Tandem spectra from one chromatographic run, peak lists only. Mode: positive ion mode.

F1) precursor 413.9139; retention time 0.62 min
- 119.0831[35]
- 120.0851[8]
- 133.0573[12]
- 135.0435[29]
- 143.0476[19]
- 143.0688[6]
- 151.0982[15]
- 171.0378[12]
- 173.0582[14]
- 181.1191[5]
- 201.0534[100]
- 286.1411[91]
- 286.1622[14]
- 397.1912[21]
- 397.2066[42]

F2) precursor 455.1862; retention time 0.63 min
- 119.0849[27]
- 135.0790[4]
- 281.1360[2]
- 415.2092[100]

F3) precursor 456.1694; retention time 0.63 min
- 415.2085[80]
- 453.7082[2]
- 456.1687[100]

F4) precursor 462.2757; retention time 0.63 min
- 119.0847[26]
- 120.0882[6]
- 135.0799[15]
- 281.1360[8]
- 415.2091[73]
- 417.2159[8]
- 455.1656[11]
- 456.1670[5]
- 460.2661[100]
- 462.2738[15]

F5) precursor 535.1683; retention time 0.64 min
- 281.1400[5]
- 415.2102[39]
- 417.2175[6]
- 453.1649[80]
- 455.1660[6]
- 456.1703[9]
- 460.2682[59]
- 462.2738[13]
- 473.2629[100]
- 488.2991[13]
- 516.1686[3]
- 516.3303[52]

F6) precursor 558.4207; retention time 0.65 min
- 59.0513[7]
- 117.0893[3]
- 143.1181[4]
- 143.1528[2]
- 144.1142[3]
- 175.1315[10]
- 233.1731[4]
- 281.1388[3]
- 291.2172[2]
- 349.2574[2]
- 415.2099[22]
- 417.2113[7]
- 437.1875[3]
- 451.7148[2]
- 453.1645[100]
- 455.1696[8]
- 460.2670[38]
- 462.2775[17]
- 473.2614[75]
- 488.2967[9]
- 498.1983[3]
- 516.3274[32]
- 535.1669[11]
- 535.3499[2]
- 541.3926[20]
- 558.4149[59]

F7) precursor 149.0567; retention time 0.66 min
- 51.0278[21]
- 53.0413[44]
- 53.0490[14]
- 55.0208[8]
- 61.0346[5]
- 65.0400[5]
- 77.0399[4]
- 77.0453[6]
- 95.0502[9]
- 105.0340[39]
- 121.0381[22]
- 149.0575[100]

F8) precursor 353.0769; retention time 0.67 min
- 149.0584[63]
- 337.1022[100]
- 337.2567[2]
- 353.0759[47]

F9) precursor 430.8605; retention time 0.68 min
- 119.0844[21]
- 120.0864[2]
- 133.0638[36]
- 135.0777[6]
- 135.0942[3]
- 149.0586[24]
- 297.1327[8]
- 315.1731[3]
- 337.1045[100]
- 353.0751[66]
- 353.1657[2]
- 353.2222[3]
- 414.2075[4]
- 415.2019[3]

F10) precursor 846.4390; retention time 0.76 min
- 119.0855[10]
- 135.0800[3]
- 281.1375[8]
- 415.2091[100]
- 432.2361[49]
- 437.1919[3]
- 846.4385[24]

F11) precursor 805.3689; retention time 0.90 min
- 391.1736[11]
- 407.1803[2]
- 421.2073[2]
- 437.1916[100]
- 805.3654[27]

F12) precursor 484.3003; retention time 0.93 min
- 88.1124[15]
- 263.1273[9]
- 389.3409[4]
- 397.1990[22]
- 403.3535[12]
- 413.3389[10]
- 431.3503[18]
- 442.2573[100]
- 449.3598[17]
- 467.3685[17]
- 484.3040[41]

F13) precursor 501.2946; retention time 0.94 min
- 59.0624[13]
- 119.0853[5]
- 263.1263[3]
- 279.2326[3]
- 283.1798[3]
- 287.2319[2]
- 305.2541[3]
- 317.2465[3]
- 329.2446[2]
- 371.3331[3]
- 387.3252[4]
- 389.3387[9]
- 395.3293[5]
- 397.1981[13]
- 403.3542[27]
- 413.3397[27]
- 415.2125[3]
- 431.3498[39]
- 441.1237[3]
- 442.2555[69]
- 449.3588[44]
- 467.3699[32]
- 484.2059[2]
- 484.3028[100]
- 484.3871[17]
- 501.2924[52]

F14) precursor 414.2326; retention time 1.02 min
- 95.0492[3]
- 119.0848[59]
- 129.0550[4]
- 133.0633[7]
- 135.0794[14]
- 247.1296[3]
- 263.1256[36]
- 397.1993[36]
- 407.1801[100]
- 407.2740[2]
- 414.2344[28]

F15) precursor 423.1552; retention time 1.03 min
- 119.0849[2]
- 129.0553[1]
- 133.0639[3]
- 135.0789[6]
- 159.1171[2]
- 187.1160[1]
- 207.1030[2]
- 217.1204[2]
- 247.1308[4]
- 263.1265[48]
- 294.0300[1]
- 294.0471[2]
- 313.1146[1]
- 346.0186[2]
- 350.0987[6]
- 395.9144[1]
- 397.1995[40]
- 406.1609[7]
- 407.1609[2]
- 407.1795[5]
- 407.2014[1]
- 414.2341[40]
- 414.3119[1]
- 414.3576[2]
- 423.1547[100]

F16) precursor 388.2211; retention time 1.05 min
- 119.0836[4]
- 133.0618[4]
- 133.0854[2]
- 147.0741[3]
- 157.0982[4]
- 163.0746[6]
- 175.0133[3]
- 185.1308[5]
- 221.1524[9]
- 243.0974[3]
- 259.0741[6]
- 315.1321[15]
- 321.0850[2]
- 321.1288[2]
- 321.1780[3]
- 321.2392[95]
- 365.1341[100]
- 365.2210[7]
- 371.1980[19]

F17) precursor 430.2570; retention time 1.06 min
- 88.1122[11]
- 119.0873[5]
- 120.0885[4]
- 129.0613[2]
- 133.0648[99]
- 133.0997[3]
- 135.0792[4]
- 145.1017[4]
- 151.0748[3]
- 157.1013[3]
- 159.1187[2]
- 163.0735[3]
- 175.0155[6]
- 185.1318[8]
- 201.1258[2]
- 203.1452[4]
- 217.0942[2]
- 221.1541[2]
- 251.1273[47]
- 279.1266[3]
- 315.1329[31]
- 321.1431[2]
- 321.2393[100]
- 321.7108[3]
- 365.1364[97]
- 367.1859[3]
- 371.1943[21]
- 371.2188[10]
- 371.3105[3]
- 385.1991[6]
- 388.2121[27]
- 388.2788[9]
- 395.1954[3]
- 413.2028[10]
- 430.2570[39]

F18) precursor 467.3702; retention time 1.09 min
- 119.0856[12]
- 133.0647[5]
- 135.0795[18]
- 145.1006[2]
- 147.0637[2]
- 159.0790[3]
- 159.1167[3]
- 173.1313[2]
- 187.1093[3]
- 215.1395[5]
- 219.1371[3]
- 230.2459[11]
- 249.1052[4]
- 281.1393[14]
- 313.1201[16]
- 369.1793[4]
- 373.1735[5]
- 386.2075[6]
- 415.2091[60]
- 419.1749[3]
- 425.2254[5]
- 439.3471[2]
- 456.2602[4]
- 456.2896[13]
- 460.2670[100]

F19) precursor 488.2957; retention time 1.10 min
- 119.0855[5]
- 133.0635[2]
- 135.0799[2]
- 159.1164[2]
- 184.0722[30]
- 281.1386[2]
- 291.1559[2]
- 313.1166[2]
- 415.2090[21]
- 450.2934[9]
- 456.2875[4]
- 460.2666[24]
- 468.3067[100]
- 468.3832[2]
- 471.3263[2]
- 488.2976[7]

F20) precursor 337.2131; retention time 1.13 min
- 59.0618[19]
- 130.9380[3]
- 133.0657[3]
- 149.0222[100]
- 157.0224[2]
- 167.0321[7]
- 177.0174[3]
- 177.0437[3]
- 191.0696[10]
- 205.0855[9]
- 209.0792[17]
- 219.0509[2]
- 256.2626[3]
- 274.2740[58]
- 279.0941[17]
- 279.1239[8]
- 279.1551[14]
- 299.1661[3]
- 324.2162[11]
- 324.2495[4]

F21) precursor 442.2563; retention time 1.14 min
- 119.0843[14]
- 133.0655[6]
- 135.0782[10]
- 149.0928[3]
- 199.1083[4]
- 207.0997[18]
- 217.1221[3]
- 263.1269[35]
- 274.2719[6]
- 279.1531[2]
- 397.1996[100]
- 427.2333[2]
- 442.2552[14]

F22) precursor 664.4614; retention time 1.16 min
- 184.0724[31]
- 263.1280[5]
- 397.1998[24]
- 442.2565[5]
- 449.3644[2]
- 467.3758[3]
- 476.3116[7]
- 483.2432[3]
- 484.3292[2]
- 484.3790[7]
- 494.3213[100]
- 524.3149[3]
- 525.1804[5]
- 542.3206[36]
- 542.3845[3]
- 542.4194[3]
- 647.4330[2]
- 664.4594[19]

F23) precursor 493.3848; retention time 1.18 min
- 396.3546[5]
- 397.2007[6]
- 455.1630[6]
- 455.2543[17]
- 455.3697[2]
- 456.3591[4]
- 473.1169[2]
- 473.1844[2]
- 473.2599[100]
- 473.3365[9]
- 473.3678[6]

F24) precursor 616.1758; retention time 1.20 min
- 184.0723[53]
- 502.3238[5]
- 520.3365[100]
- 616.1726[14]

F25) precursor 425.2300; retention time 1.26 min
- 59.0600[3]
- 86.0279[2]
- 120.0921[3]
- 128.1072[2]
- 131.0795[2]
- 133.0633[66]
- 133.0995[4]
- 133.8547[3]
- 134.0674[14]
- 134.1080[3]
- 135.0791[35]
- 136.0851[23]
- 141.0897[4]
- 142.0780[3]
- 144.0946[2]
- 145.1019[16]
- 146.1100[3]
- 149.0987[3]
- 156.0877[11]
- 165.0875[2]
- 171.1171[10]
- 189.1271[5]
- 200.1170[9]
- 207.1062[13]
- 208.1037[12]
- 227.1277[17]
- 263.1305[4]
- 264.1274[13]
- 264.1445[6]
- 291.1416[3]
- 291.1602[7]
- 309.2522[3]
- 356.2783[3]
- 398.2041[100]
- 398.3199[53]

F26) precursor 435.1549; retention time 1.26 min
- 59.0617[4]
- 128.1080[6]
- 133.0637[83]
- 134.1013[13]
- 135.0802[47]
- 136.0839[24]
- 142.0755[4]
- 144.1048[8]
- 145.1007[9]
- 146.1100[6]
- 156.0956[8]
- 157.0970[10]
- 165.0911[11]
- 171.1259[9]
- 200.1160[5]
- 207.0993[50]
- 208.1064[30]
- 218.1222[7]
- 227.1252[30]
- 233.1124[3]
- 239.1479[8]
- 249.1082[3]
- 263.1308[12]
- 264.1292[27]
- 291.1522[24]
- 321.2778[12]
- 356.2863[13]
- 398.2081[100]
- 398.3240[42]
- 398.3508[10]
- 425.3327[10]
- 425.3442[17]
- 425.3525[38]
- 435.1530[54]

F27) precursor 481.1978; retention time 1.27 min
- 133.0652[31]
- 135.0807[8]
- 141.0901[4]
- 151.0789[5]
- 159.0845[3]
- 159.1174[3]
- 187.1136[6]
- 201.0865[4]
- 207.1007[6]
- 208.1060[3]
- 231.1003[28]
- 233.1171[17]
- 249.1103[99]
- 264.1337[7]
- 281.1393[15]
- 291.1594[27]
- 295.2342[2]
- 309.1703[10]
- 337.1705[2]
- 356.2596[4]
- 356.2813[6]
- 383.1854[9]
- 398.2043[24]
- 398.3289[13]
- 405.1687[40]
- 415.2109[39]
- 419.2074[5]
- 425.2318[19]
- 425.3424[7]
- 435.1596[35]
- 460.2700[40]
- 460.3396[4]
- 465.2239[100]
- 465.2619[3]
- 465.3822[4]
- 481.1947[69]

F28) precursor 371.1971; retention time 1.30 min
- 57.0746[8]
- 59.0629[11]
- 71.0519[4]
- 133.0642[34]
- 147.1121[6]
- 159.0175[10]
- 215.0855[4]
- 249.1094[3]
- 256.2603[4]
- 274.2727[100]
- 371.1995[61]

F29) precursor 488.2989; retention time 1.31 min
- 119.0836[12]
- 124.9985[3]
- 133.0637[56]
- 135.0801[11]
- 141.0909[5]
- 159.0192[3]
- 159.1168[2]
- 177.1248[6]
- 184.0717[43]
- 231.1000[10]
- 249.1104[50]
- 274.2731[30]
- 275.1656[2]
- 283.1765[3]
- 291.1564[6]
- 299.2561[5]
- 309.1691[14]
- 337.2720[36]
- 371.1973[25]
- 415.2122[3]
- 417.3681[2]
- 424.3383[56]
- 425.2300[5]
- 447.3427[2]
- 460.2741[3]
- 464.3109[8]
- 465.3749[3]
- 471.2667[6]
- 478.2104[2]
- 478.2891[33]
- 482.2002[12]
- 482.3226[100]
- 482.3993[2]
- 488.2982[28]

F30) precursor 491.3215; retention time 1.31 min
- 119.0862[3]
- 133.0642[52]
- 135.0787[6]
- 141.0887[3]
- 151.0740[4]
- 159.1146[5]
- 177.1263[10]
- 184.0724[38]
- 187.1174[5]
- 201.0876[3]
- 215.0783[3]
- 223.1682[5]
- 231.1015[16]
- 233.1163[3]
- 249.1112[80]
- 263.2399[4]
- 274.2711[28]
- 275.1334[3]
- 291.1527[9]
- 309.1671[18]
- 337.2719[28]
- 371.1951[24]
- 415.2063[8]
- 424.3392[62]
- 447.3410[6]
- 464.3322[5]
- 465.3611[6]
- 471.2745[12]
- 471.3258[3]
- 478.2963[38]
- 482.1823[3]
- 482.2102[12]
- 482.3213[100]
- 488.2987[42]
- 488.3565[7]
- 491.3240[37]

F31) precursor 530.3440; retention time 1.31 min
- 88.1120[2]
- 184.0716[45]
- 249.1117[10]
- 274.2758[2]
- 299.2608[4]
- 337.2731[4]
- 371.1967[5]
- 424.3397[10]
- 476.3091[8]
- 478.2874[5]
- 482.3209[16]
- 488.3019[5]
- 491.3199[9]
- 491.3694[4]
- 494.3220[100]

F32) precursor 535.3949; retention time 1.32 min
- 184.0724[27]
- 231.1024[4]
- 245.2251[2]
- 249.1106[6]
- 263.2333[3]
- 274.2715[3]
- 281.2388[3]
- 299.2581[4]
- 309.1615[3]
- 337.2739[5]
- 339.2478[4]
- 371.1967[2]
- 389.2763[4]
- 424.3423[14]
- 471.1742[3]
- 476.3082[7]
- 478.2950[5]
- 482.1985[2]
- 482.3204[15]
- 488.3005[11]
- 491.3286[10]
- 494.3224[100]
- 530.2968[3]
- 530.3514[4]
- 535.3931[7]

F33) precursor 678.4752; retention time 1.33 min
- 133.0851[3]
- 337.2696[2]
- 483.2462[45]
- 494.3231[6]
- 499.2170[21]
- 531.2452[12]
- 540.5805[2]
- 542.3184[85]
- 542.4293[2]
- 558.2944[100]
- 573.3961[4]
- 590.3176[23]
- 590.4229[13]
- 618.1834[2]
- 618.3050[5]
- 661.4556[2]
- 678.4745[31]

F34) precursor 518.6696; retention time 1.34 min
- 119.0871[4]
- 133.0840[17]
- 133.0992[2]
- 177.1111[5]
- 184.0715[16]
- 258.1151[3]
- 327.1970[46]
- 431.1733[36]
- 431.2729[4]
- 481.3721[15]
- 498.3983[100]
- 498.4622[3]

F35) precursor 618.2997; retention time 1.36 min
- 104.1079[3]
- 184.0718[22]
- 337.2040[4]
- 337.2737[3]
- 443.1870[3]
- 473.1925[4]
- 502.2546[7]
- 502.3249[18]
- 520.3368[83]
- 523.2178[19]
- 558.2841[14]
- 582.2919[100]
- 618.3044[94]

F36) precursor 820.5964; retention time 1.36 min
- 133.0856[4]
- 177.1109[3]
- 184.0727[2]
- 337.2032[3]
- 443.1873[1]
- 473.1923[2]
- 499.2066[3]
- 502.2604[6]
- 502.3258[7]
- 520.3373[32]
- 523.2136[8]
- 542.3168[4]
- 558.2818[12]
- 582.2896[45]
- 618.1862[2]
- 618.3041[67]
- 635.3790[10]
- 820.5958[100]

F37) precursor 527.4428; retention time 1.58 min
- 59.0624[53]
- 104.1063[2]
- 133.0832[5]
- 184.0716[5]
- 259.1904[7]
- 304.1357[2]
- 328.1993[2]
- 346.2268[2]
- 353.2794[4]
- 371.2216[6]
- 371.3118[7]
- 388.1949[2]
- 388.2125[5]
- 388.2372[4]
- 388.2636[5]
- 388.3147[100]
- 467.2713[3]
- 468.2754[10]
- 527.4382[69]

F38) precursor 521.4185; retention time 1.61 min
- 104.1080[9]
- 125.0000[4]
- 149.0966[2]
- 163.1490[2]
- 184.0728[56]
- 185.0755[21]
- 186.0771[17]
- 187.0789[4]
- 189.1285[3]
- 205.1576[3]
- 223.1692[18]
- 338.2771[2]
- 375.2465[2]
- 375.3183[9]
- 401.3347[5]
- 411.3231[4]
- 429.3357[5]
- 447.1656[3]
- 447.3452[12]
- 461.2325[2]
- 461.2629[2]
- 462.2494[10]
- 464.3021[4]
- 464.3720[6]
- 481.3275[6]
- 496.3490[3]
- 499.1989[5]
- 499.3477[100]
- 501.7372[2]
- 502.3396[3]
- 503.3347[7]
- 521.4200[6]

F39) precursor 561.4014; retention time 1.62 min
- 133.0864[4]
- 177.1126[5]
- 327.2006[2]
- 371.2268[38]
- 498.3440[3]
- 521.4202[4]
- 528.3395[2]
- 534.2928[3]
- 539.4155[7]
- 546.3521[30]
- 556.4400[100]
- 561.3963[45]

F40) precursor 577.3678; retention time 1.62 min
- 177.1115[2]
- 371.2268[30]
- 498.3396[2]
- 521.3417[2]
- 521.4174[6]
- 534.2893[5]
- 539.4150[4]
- 546.3542[20]
- 556.4393[100]
- 561.3950[95]
- 577.3677[39]

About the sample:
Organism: Homo sapiens
Study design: Human plasma lipidomics after dietary interventions: a saturated versus monounsaturated fat diet for 4 weeks, or overfeeding for 2 weeks. Runs are mostly individual plasma samples plus reference pooled samples.
Sample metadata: material: plasma
Project: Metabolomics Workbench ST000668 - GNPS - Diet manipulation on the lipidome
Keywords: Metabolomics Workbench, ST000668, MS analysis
